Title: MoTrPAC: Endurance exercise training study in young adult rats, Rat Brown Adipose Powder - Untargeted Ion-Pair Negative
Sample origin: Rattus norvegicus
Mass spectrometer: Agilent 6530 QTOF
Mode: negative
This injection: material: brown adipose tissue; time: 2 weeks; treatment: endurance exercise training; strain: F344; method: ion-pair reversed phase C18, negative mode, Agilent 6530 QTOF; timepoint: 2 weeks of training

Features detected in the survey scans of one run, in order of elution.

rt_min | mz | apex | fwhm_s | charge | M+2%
13.75 | 820.058 | 2.4e3 | 43 | - | -
13.75 | 840.058 | 2.2e3 | 34 | - | -
13.77 | 231.943 | 6.5e3 | 60 | - | -
13.77 | 579.014 | 2.5e3 | 13 | - | -
13.77 | 539.002 | 2.3e3 | 7 | - | -
13.77 | 551.005 | 2.2e3 | 13 | - | -
13.77 | 854.056 | 2.1e3 | 24 | - | -
13.77 | 756.057 | 2.1e3 | 21 | - | -
13.78 | 838.543 | 8.7e3 | 6 | 1 | -
13.78 | 525.344 | 5.7e3 | 5 | - | -
13.78 | 621.363 | 5.2e3 | 4 | - | -
13.78 | 141.017 | 4.6e3 | 6 | - | -
13.78 | 796.496 | 4.2e3 | 5 | 1 | -
13.78 | 782.482 | 4.2e3 | 5 | 1 | -
13.78 | 786.054 | 3.2e3 | 48 | - | -
13.78 | 685.036 | 3.1e3 | 6 | 1 | -
13.78 | 742.047 | 3.0e3 | 49 | - | -
13.78 | 712.412 | 2.8e3 | 7 | - | -
13.78 | 555.252 | 2.7e3 | 5 | - | -
13.78 | 792.056 | 2.4e3 | 20 | - | -
13.78 | 525.001 | 2.3e3 | 15 | - | -
13.78 | 445.304 | 2.1e3 | 5 | - | -
13.80 | 515.315 | 5.6e3 | 5 | 1 | -
13.80 | 563.007 | 2.4e3 | 11 | - | -
13.82 | 790.056 | 2.9e3 | 41 | - | -
13.82 | 732.037 | 2.7e3 | 20 | - | -
13.82 | 758.055 | 2.7e3 | 5 | - | -
13.83 | 964.269 | 6.2e3 | 7 | 1 | -
13.83 | 589.008 | 2.8e3 | 9 | - | -
13.83 | 391.289 | 2.7e3 | 29 | - | -
13.83 | 986.251 | 2.7e3 | 5 | - | -
13.83 | 692.035 | 2.5e3 | 13 | - | -
13.83 | 591.012 | 2.4e3 | 12 | - | -
13.83 | 822.054 | 2.3e3 | 38 | - | -
13.83 | 696.032 | 2.2e3 | 18 | - | -
13.83 | 870.064 | 2.1e3 | 34 | - | -
13.85 | 988.267 | 5.4e3 | 7 | 1 | -
13.85 | 613.017 | 2.8e3 | 12 | - | -
13.87 | 496.305 | 6.2e3 | 6 | 1 | -
13.87 | 744.039 | 2.5e3 | 7 | - | -
13.88 | 705.027 | 2.9e3 | 12 | - | -
13.88 | 514.361 | 2.6e3 | 5 | - | -
13.88 | 813.044 | 2.1e3 | 8 | - | -
13.88 | 796.043 | 2.1e3 | 8 | - | -
13.90 | 287.122 | 9.9e3 | 4 | - | -
13.90 | 629.015 | 2.7e3 | 10 | - | -
13.90 | 754.055 | 2.1e3 | 12 | - | -
13.92 | 475.284 | 9.9e3 | 5 | - | -
13.92 | 868.064 | 4.6e3 | 63 | - | -
13.92 | 538.280 | 3.5e3 | 4 | - | -
13.92 | 1123.002 | 3.0e3 | 47 | - | -
13.92 | 543.006 | 2.1e3 | 8 | - | -
13.93 | 1038.020 | 4.3e3 | 60 | 1 | -
13.93 | 426.260 | 3.5e3 | 4 | - | -
13.95 | 645.014 | 2.3e3 | 7 | - | -
13.96 | 411.249 | 7.5e3 | 5 | - | -
13.96 | 472.256 | 3.4e3 | 23 | - | -
13.96 | 1085.059 | 2.6e3 | 15 | - | -
13.96 | 1059.046 | 2.1e3 | 14 | - | -
14.01 | 1081.717 | 9.3e3 | 17 | - | -
14.01 | 920.241 | 4.8e3 | 9 | - | -
14.01 | 1155.048 | 2.7e3 | 9 | - | -
14.01 | 1095.042 | 2.3e3 | 13 | - | -
14.03 | 996.741 | 9.1e3 | 18 | - | -
14.03 | 1166.695 | 7.2e3 | 17 | - | -
14.03 | 484.277 | 3.0e3 | 18 | - | -
14.03 | 1111.053 | 2.7e3 | 12 | - | -
14.03 | 1101.049 | 2.5e3 | 14 | - | -
14.03 | 1173.065 | 2.4e3 | 10 | - | -
14.03 | 1197.063 | 2.4e3 | 15 | - | -
14.03 | 1119.046 | 2.3e3 | 13 | - | -
14.03 | 401.338 | 2.3e3 | 8 | - | -
14.05 | 1165.055 | 3.0e3 | 15 | - | -
14.05 | 1137.055 | 2.8e3 | 15 | - | -
14.05 | 1193.063 | 2.6e3 | 14 | - | -
14.05 | 1139.056 | 2.5e3 | 14 | - | -
14.05 | 1175.060 | 2.4e3 | 15 | - | -
14.05 | 1097.052 | 2.4e3 | 17 | - | -
14.05 | 1065.047 | 2.3e3 | 15 | - | -
14.05 | 1145.064 | 2.3e3 | 14 | - | -
14.05 | 1089.040 | 2.2e3 | 9 | - | -
14.08 | 1004.034 | 2.1e3 | 14 | - | -
14.10 | 1041.036 | 2.3e3 | 8 | - | -
14.11 | 911.722 | 1.1e4 | 21 | - | -
14.11 | 1159.009 | 3.1e3 | 7 | - | -
14.11 | 468.265 | 2.8e3 | 34 | - | -
14.13 | 1081.669 | 8.8e3 | 20 | 1 | -
14.13 | 316.906 | 6.8e3 | 20 | - | -
14.13 | 471.242 | 6.2e3 | 20 | - | -
14.13 | 494.274 | 3.8e3 | 11 | - | -
14.13 | 1103.002 | 3.5e3 | 14 | - | -
14.13 | 1073.003 | 3.3e3 | 28 | - | -
14.13 | 467.265 | 3.1e3 | 18 | - | -
14.13 | 1129.001 | 3.0e3 | 10 | - | -
14.13 | 1147.005 | 2.9e3 | 13 | - | -
14.15 | 1057.001 | 2.8e3 | 30 | - | -
14.16 | 1166.643 | 7.6e3 | 20 | - | -
14.16 | 1189.000 | 3.4e3 | 8 | - | -
14.16 | 1133.014 | 3.2e3 | 8 | - | -
14.16 | 1086.998 | 3.1e3 | 27 | - | -
14.16 | 1157.001 | 3.0e3 | 34 | - | -
14.16 | 996.990 | 2.9e3 | 27 | - | -
14.16 | 1086.002 | 2.5e3 | 8 | - | -
14.16 | 1080.011 | 2.4e3 | 8 | - | -
14.16 | 1036.999 | 2.3e3 | 17 | - | -
14.16 | 1074.022 | 2.3e3 | 8 | - | -
14.16 | 1046.001 | 2.2e3 | 9 | - | -
14.16 | 910.974 | 2.1e3 | 19 | - | -
14.18 | 1149.002 | 3.1e3 | 27 | - | -
14.18 | 1050.996 | 2.8e3 | 30 | - | -
14.18 | 1118.023 | 2.4e3 | 8 | - | -
14.20 | 1016.256 | 5.4e3 | 7 | 1 | -
14.20 | 1122.977 | 4.4e3 | 28 | - | -
14.20 | 1177.003 | 3.2e3 | 14 | - | -
14.20 | 1179.004 | 3.2e3 | 33 | - | -
14.20 | 1124.999 | 3.2e3 | 30 | - | -
14.20 | 1118.995 | 3.1e3 | 20 | - | -
14.20 | 1195.007 | 3.0e3 | 29 | - | -
14.20 | 1092.998 | 3.0e3 | 32 | - | -
14.20 | 1028.997 | 2.4e3 | 29 | - | -
14.20 | 115.916 | 2.3e3 | 42 | - | -
14.21 | 1167.005 | 3.6e3 | 35 | - | -
14.21 | 1195.023 | 3.5e3 | 8 | - | -
14.21 | 1076.997 | 3.2e3 | 27 | 1 | 86
14.21 | 1068.997 | 3.1e3 | 30 | - | -
14.21 | 1052.994 | 3.1e3 | 30 | - | -
14.21 | 1100.997 | 3.1e3 | 32 | - | -
14.21 | 1099.016 | 2.9e3 | 18 | - | -
14.21 | 1062.989 | 2.9e3 | 31 | - | -
14.21 | 1113.003 | 2.8e3 | 29 | 1 | -
14.21 | 1027.005 | 2.4e3 | 8 | - | -
14.21 | 990.989 | 2.4e3 | 25 | - | -
14.23 | 484.256 | 4.3e3 | 28 | - | -
14.23 | 1169.003 | 3.5e3 | 19 | - | -
14.23 | 1141.005 | 3.3e3 | 9 | - | -
14.23 | 1104.996 | 3.2e3 | 24 | - | -
14.23 | 1155.002 | 3.2e3 | 25 | 1 | -
14.23 | 283.125 | 3.2e3 | 8 | - | -
14.23 | 1187.000 | 3.1e3 | 16 | - | -
14.23 | 1080.988 | 3.1e3 | 13 | - | -
14.23 | 1173.001 | 3.1e3 | 25 | - | -
14.23 | 1067.001 | 3.1e3 | 27 | - | -
14.23 | 1022.993 | 2.5e3 | 32 | - | -
14.23 | 958.996 | 2.1e3 | 26 | - | -
14.25 | 1135.002 | 3.6e3 | 32 | - | -
14.25 | 1161.001 | 3.3e3 | 32 | - | -
14.25 | 1064.997 | 3.2e3 | 12 | - | -
14.25 | 1059.009 | 3.2e3 | 8 | - | -
14.25 | 1148.010 | 3.2e3 | 38 | - | -
14.25 | 1151.006 | 3.1e3 | 24 | - | -
14.25 | 1090.994 | 2.9e3 | 20 | - | -
14.25 | 1008.999 | 2.9e3 | 32 | 1 | -
14.25 | 1131.012 | 2.8e3 | 9 | - | -
14.25 | 976.988 | 2.8e3 | 11 | - | -
14.25 | 1122.027 | 2.7e3 | 8 | - | -
14.25 | 1018.995 | 2.5e3 | 20 | - | -
14.25 | 1094.022 | 2.3e3 | 17 | - | -
14.25 | 1050.023 | 2.2e3 | 8 | - | -
14.25 | 948.999 | 2.1e3 | 6 | 1 | -
14.26 | 1116.997 | 3.9e3 | 26 | - | -
14.26 | 1143.002 | 3.8e3 | 17 | - | -
14.26 | 1197.001 | 3.8e3 | 28 | - | -
14.26 | 1196.014 | 3.4e3 | 37 | - | -
14.26 | 1182.999 | 3.3e3 | 32 | - | -
14.26 | 984.981 | 3.3e3 | 36 | - | -
14.26 | 1110.998 | 3.3e3 | 28 | - | -
14.26 | 1130.997 | 3.2e3 | 30 | - | -
14.26 | 1163.001 | 3.2e3 | 34 | - | -
14.26 | 1122.008 | 3.1e3 | 40 | - | -
14.26 | 496.287 | 3.1e3 | 15 | - | -
14.26 | 1171.001 | 3.0e3 | 28 | - | -
14.26 | 1034.005 | 3.0e3 | 40 | - | -
14.26 | 1126.997 | 3.0e3 | 31 | - | -
14.26 | 1026.993 | 3.0e3 | 32 | - | -
14.26 | 1094.995 | 2.9e3 | 30 | - | -
14.26 | 998.004 | 2.6e3 | 24 | 1 | -
14.26 | 988.990 | 2.3e3 | 31 | - | -
14.26 | 415.334 | 2.3e3 | 11 | - | -
14.28 | 1193.010 | 3.2e3 | 24 | - | -
14.28 | 1071.001 | 3.1e3 | 27 | - | -
14.28 | 1112.022 | 3.1e3 | 14 | - | -
14.28 | 1074.993 | 2.8e3 | 28 | - | -
14.28 | 1111.013 | 2.7e3 | 16 | - | -
14.28 | 1012.989 | 2.6e3 | 34 | - | -
14.30 | 130.940 | 1.0e4 | 42 | - | -
14.30 | 434.267 | 6.9e3 | 5 | - | -
14.30 | 572.285 | 5.6e3 | 20 | 1 | -
14.30 | 992.256 | 4.9e3 | 8 | - | -
14.30 | 980.986 | 4.2e3 | 42 | - | -
14.30 | 1074.004 | 3.8e3 | 31 | - | -
14.30 | 1138.011 | 3.7e3 | 33 | - | -
14.30 | 1096.994 | 3.6e3 | 19 | - | -
14.30 | 995.987 | 3.4e3 | 13 | - | -
14.30 | 1188.011 | 3.4e3 | 33 | - | -
14.30 | 1054.996 | 3.2e3 | 24 | - | -
14.30 | 1040.991 | 3.1e3 | 21 | - | -
14.30 | 1088.994 | 3.0e3 | 33 | - | -
14.30 | 1158.999 | 2.9e3 | 30 | - | -
14.30 | 1058.993 | 2.9e3 | 32 | - | -
14.30 | 1046.017 | 2.9e3 | 8 | - | -
14.30 | 1106.995 | 2.8e3 | 24 | - | -
14.30 | 295.215 | 2.8e3 | 5 | - | -
14.30 | 1084.993 | 2.7e3 | 20 | - | -
14.30 | 1014.988 | 2.6e3 | 33 | - | -
14.30 | 960.000 | 2.6e3 | 37 | - | -
14.30 | 1042.995 | 2.5e3 | 29 | - | -
14.30 | 1030.997 | 2.5e3 | 17 | - | -
14.30 | 919.992 | 2.3e3 | 32 | - | -
14.30 | 946.213 | 2.3e3 | 16 | - | -
14.30 | 986.987 | 2.1e3 | 28 | - | -
14.30 | 1014.240 | 2.1e3 | 7 | - | -
14.31 | 231.934 | 5.4e3 | 34 | - | -
14.31 | 1130.012 | 3.3e3 | 37 | - | -
14.31 | 1144.012 | 3.1e3 | 36 | - | -
14.31 | 1023.998 | 3.1e3 | 34 | 1 | -
14.31 | 1162.010 | 3.0e3 | 45 | - | -
14.31 | 1164.008 | 3.0e3 | 24 | 1 | 92
14.31 | 1012.003 | 2.9e3 | 28 | - | -
14.31 | 1114.012 | 2.9e3 | 26 | - | -
14.31 | 1082.995 | 2.8e3 | 33 | - | -
14.31 | 1146.993 | 2.8e3 | 20 | - | -
14.31 | 1064.989 | 2.8e3 | 12 | - | -
14.31 | 1003.996 | 2.8e3 | 34 | 1 | -
14.31 | 1114.998 | 2.8e3 | 34 | - | -
14.31 | 992.990 | 2.5e3 | 33 | - | -
14.31 | 977.996 | 2.5e3 | 15 | 1 | -
14.31 | 998.991 | 2.4e3 | 29 | - | -
14.31 | 586.302 | 2.3e3 | 16 | - | -
14.31 | 968.995 | 2.1e3 | 29 | - | -
14.33 | 952.999 | 4.3e3 | 32 | 1 | 43
14.33 | 1102.011 | 3.5e3 | 38 | - | -
14.33 | 1184.012 | 3.3e3 | 23 | 1 | -
14.33 | 1086.008 | 3.3e3 | 26 | - | -
14.33 | 1137.000 | 3.3e3 | 26 | - | -
14.33 | 1188.999 | 3.2e3 | 13 | 1 | 100
14.33 | 1194.014 | 3.1e3 | 26 | - | -
14.33 | 1136.013 | 3.0e3 | 36 | - | -
14.33 | 1120.998 | 3.0e3 | 32 | - | -
14.33 | 1044.996 | 3.0e3 | 32 | - | -
14.33 | 1060.999 | 3.0e3 | 29 | - | -
14.33 | 1174.998 | 2.9e3 | 17 | 1 | -
14.33 | 1000.989 | 2.8e3 | 8 | 1 | 90
14.33 | 1132.023 | 2.8e3 | 8 | - | -
14.33 | 1028.004 | 2.8e3 | 38 | - | -
14.33 | 1034.995 | 2.7e3 | 14 | - | -
14.33 | 985.999 | 2.7e3 | 32 | - | -
14.33 | 965.998 | 2.6e3 | 30 | 1 | -
14.33 | 1010.992 | 2.6e3 | 17 | - | -
14.33 | 1020.990 | 2.5e3 | 20 | - | -
14.33 | 937.994 | 2.4e3 | 31 | - | -
14.33 | 1006.991 | 2.3e3 | 32 | - | -
14.33 | 918.987 | 2.2e3 | 32 | - | -
14.35 | 972.233 | 6.1e3 | 8 | 1 | -
14.35 | 1037.986 | 5.2e3 | 33 | 1 | -
14.35 | 266.201 | 4.6e3 | 5 | - | -
14.35 | 527.294 | 4.4e3 | 4 | - | -
14.35 | 1108.013 | 3.6e3 | 30 | - | -
14.35 | 1158.010 | 3.5e3 | 37 | - | -
14.35 | 1174.011 | 3.5e3 | 34 | - | -
14.35 | 1139.000 | 3.5e3 | 32 | 1 | 90
14.35 | 1104.007 | 3.5e3 | 36 | - | -
14.35 | 1146.012 | 3.2e3 | 34 | - | -
14.35 | 1098.005 | 3.1e3 | 31 | 1 | 106
14.35 | 1066.006 | 3.1e3 | 31 | - | -
14.35 | 1022.001 | 3.1e3 | 28 | - | -
14.35 | 1072.005 | 3.0e3 | 27 | - | -
14.35 | 1164.018 | 3.0e3 | 24 | - | -
14.35 | 994.215 | 2.8e3 | 6 | - | -
14.35 | 987.996 | 2.7e3 | 28 | - | -
14.35 | 975.997 | 2.7e3 | 25 | - | -
14.35 | 1032.993 | 2.6e3 | 29 | - | -
14.35 | 974.989 | 2.5e3 | 29 | - | -
14.35 | 989.994 | 2.5e3 | 16 | - | -
14.35 | 971.997 | 2.5e3 | 19 | 1 | -
14.35 | 929.989 | 2.0e3 | 23 | - | -
14.36 | 744.924 | 5.8e3 | 4 | - | -
14.36 | 1092.006 | 3.6e3 | 37 | - | -
14.36 | 1124.004 | 3.4e3 | 35 | - | -
14.36 | 1056.004 | 3.4e3 | 36 | - | -
14.36 | 1132.009 | 3.3e3 | 27 | 1 | 93
14.36 | 1046.000 | 3.2e3 | 22 | 1 | 90
14.36 | 1090.004 | 3.1e3 | 42 | - | -
14.36 | 1168.010 | 3.1e3 | 38 | - | -
14.36 | 1058.006 | 3.0e3 | 33 | - | -
14.36 | 1106.005 | 3.0e3 | 39 | - | -
14.36 | 1108.998 | 3.0e3 | 35 | 1 | -
14.36 | 1036.004 | 2.9e3 | 33 | - | -
14.36 | 1030.009 | 2.9e3 | 39 | - | -
14.36 | 1026.000 | 2.8e3 | 25 | - | -
14.36 | 973.999 | 2.7e3 | 35 | - | -
14.36 | 1064.007 | 2.6e3 | 31 | - | -
14.36 | 1007.999 | 2.5e3 | 33 | - | -
14.36 | 498.273 | 2.5e3 | 21 | - | -
14.36 | 994.990 | 2.3e3 | 33 | - | -
14.36 | 538.275 | 2.1e3 | 7 | - | -
14.38 | 1154.011 | 3.4e3 | 37 | - | -
14.38 | 1152.012 | 3.1e3 | 25 | - | -
14.38 | 1120.007 | 3.1e3 | 32 | - | -
14.38 | 1187.006 | 3.1e3 | 16 | - | -
14.38 | 1078.003 | 3.0e3 | 27 | - | -
14.38 | 1032.007 | 2.9e3 | 35 | - | -
14.38 | 994.004 | 2.8e3 | 17 | - | -
14.38 | 1088.005 | 2.8e3 | 38 | - | -
14.38 | 1036.991 | 2.3e3 | 15 | - | -
14.38 | 1030.991 | 2.3e3 | 15 | - | -
14.38 | 774.990 | 2.3e3 | 7 | - | -
14.38 | 913.995 | 2.3e3 | 31 | 1 | 72
14.40 | 1076.008 | 3.5e3 | 27 | - | -
14.40 | 1094.009 | 3.4e3 | 33 | - | -
14.40 | 1062.005 | 3.4e3 | 11 | - | -
14.40 | 1126.012 | 3.3e3 | 29 | - | -
14.40 | 605.033 | 3.2e3 | 4 | - | -
14.40 | 1180.015 | 3.2e3 | 38 | - | -
14.40 | 1150.013 | 3.2e3 | 42 | - | -
14.40 | 1192.009 | 3.2e3 | 28 | - | -
14.40 | 1060.000 | 3.1e3 | 26 | - | -
14.40 | 1112.010 | 3.0e3 | 27 | - | -
14.40 | 1068.006 | 3.0e3 | 38 | - | -
14.40 | 1178.013 | 2.9e3 | 42 | - | -
14.40 | 1070.003 | 2.9e3 | 38 | - | -
14.40 | 307.145 | 2.9e3 | 4 | - | -
14.40 | 1080.004 | 2.9e3 | 36 | 1 | 104
14.40 | 1054.005 | 2.9e3 | 36 | - | -
14.40 | 1020.005 | 2.8e3 | 36 | - | -
14.40 | 690.008 | 2.7e3 | 5 | - | -
14.40 | 949.997 | 2.3e3 | 35 | - | -
14.41 | 567.296 | 5.5e3 | 6 | 1 | -
14.41 | 440.143 | 4.3e3 | 5 | - | -
14.41 | 1018.276 | 3.2e3 | 6 | 1 | -
14.41 | 1016.003 | 3.1e3 | 32 | 1 | -
14.41 | 1170.016 | 3.0e3 | 32 | - | -
14.41 | 1128.006 | 2.9e3 | 37 | - | -
14.41 | 1182.012 | 2.8e3 | 44 | - | -
14.41 | 977.978 | 2.7e3 | 7 | - | -
14.41 | 1010.000 | 2.7e3 | 18 | - | -
14.41 | 996.000 | 2.6e3 | 7 | - | -
14.41 | 969.998 | 2.6e3 | 42 | - | -
14.41 | 1005.999 | 2.5e3 | 30 | - | -
14.41 | 141.013 | 2.5e3 | 29 | - | -
14.41 | 1091.002 | 2.2e3 | 19 | - | -
14.41 | 397.125 | 2.1e3 | 5 | - | -
14.43 | 891.965 | 9.3e3 | 11 | - | -
14.43 | 976.943 | 7.3e3 | 9 | - | -
14.43 | 566.291 | 6.5e3 | 4 | - | -
14.43 | 983.969 | 6.4e3 | 30 | - | -
14.43 | 572.292 | 5.5e3 | 22 | - | -
14.43 | 468.094 | 4.5e3 | 9 | - | -
14.43 | 553.068 | 4.3e3 | 9 | 1 | -
14.43 | 280.147 | 3.4e3 | 32 | - | -
14.43 | 1118.009 | 3.3e3 | 38 | - | -
14.43 | 1160.015 | 3.1e3 | 38 | - | -
14.43 | 1052.002 | 3.1e3 | 27 | - | -
14.43 | 1116.008 | 3.1e3 | 30 | - | -
14.43 | 934.001 | 2.4e3 | 39 | - | -
14.43 | 930.004 | 2.3e3 | 22 | - | -
14.43 | 893.985 | 2.2e3 | 23 | - | -
14.45 | 309.141 | 5.7e3 | 10 | - | -
14.45 | 957.167 | 4.2e3 | 8 | 1 | -
14.45 | 544.257 | 3.9e3 | 29 | - | -
14.45 | 970.220 | 3.8e3 | 7 | 1 | -
14.45 | 1084.005 | 3.7e3 | 37 | - | -
14.45 | 1172.013 | 3.3e3 | 39 | - | -
14.45 | 1042.002 | 2.7e3 | 31 | - | -
14.45 | 1063.995 | 2.6e3 | 21 | - | -
14.45 | 1121.010 | 2.4e3 | 8 | - | -
14.45 | 947.994 | 2.4e3 | 22 | - | -
14.45 | 951.995 | 2.3e3 | 17 | - | -
14.45 | 332.178 | 2.2e3 | 5 | - | -
14.46 | 787.220 | 6.7e3 | 7 | 1 | -
14.46 | 872.193 | 6.1e3 | 7 | 1 | -
14.46 | 520.269 | 5.9e3 | 5 | - | -
14.46 | 617.272 | 5.6e3 | 6 | 1 | 31
14.46 | 1042.141 | 4.8e3 | 7 | 1 | -
14.46 | 1127.116 | 4.2e3 | 7 | 1 | 42
14.46 | 1186.014 | 3.6e3 | 36 | - | -
14.46 | 1114.002 | 3.1e3 | 10 | - | -
14.46 | 1044.000 | 3.1e3 | 24 | - | -
14.46 | 993.993 | 3.0e3 | 15 | - | -
14.46 | 807.989 | 2.8e3 | 11 | 1 | -
14.46 | 938.992 | 2.8e3 | 35 | - | -
14.46 | 981.989 | 2.7e3 | 37 | - | -
14.46 | 648.311 | 2.5e3 | 5 | - | -
14.46 | 955.995 | 2.3e3 | 39 | - | -
14.46 | 961.998 | 2.2e3 | 31 | - | -
14.48 | 503.362 | 8.9e3 | 5 | 1 | -
14.48 | 1061.914 | 6.8e3 | 12 | - | -
14.48 | 702.245 | 6.0e3 | 8 | 1 | -
14.48 | 1146.888 | 5.2e3 | 12 | - | -
14.48 | 595.291 | 4.5e3 | 7 | 1 | -
14.48 | 379.142 | 4.1e3 | 9 | - | -
14.48 | 1198.012 | 3.3e3 | 34 | - | -
14.48 | 1108.002 | 2.9e3 | 16 | - | -
14.48 | 992.002 | 2.6e3 | 31 | - | -
14.48 | 1166.007 | 2.6e3 | 19 | - | -
14.50 | 472.321 | 4.7e3 | 6 | - | -
14.50 | 1096.008 | 3.1e3 | 38 | - | -
14.50 | 892.971 | 2.5e3 | 17 | - | -
14.50 | 995.987 | 2.4e3 | 6 | - | -
14.50 | 586.309 | 2.4e3 | 14 | - | -
14.50 | 1000.000 | 2.3e3 | 37 | - | -
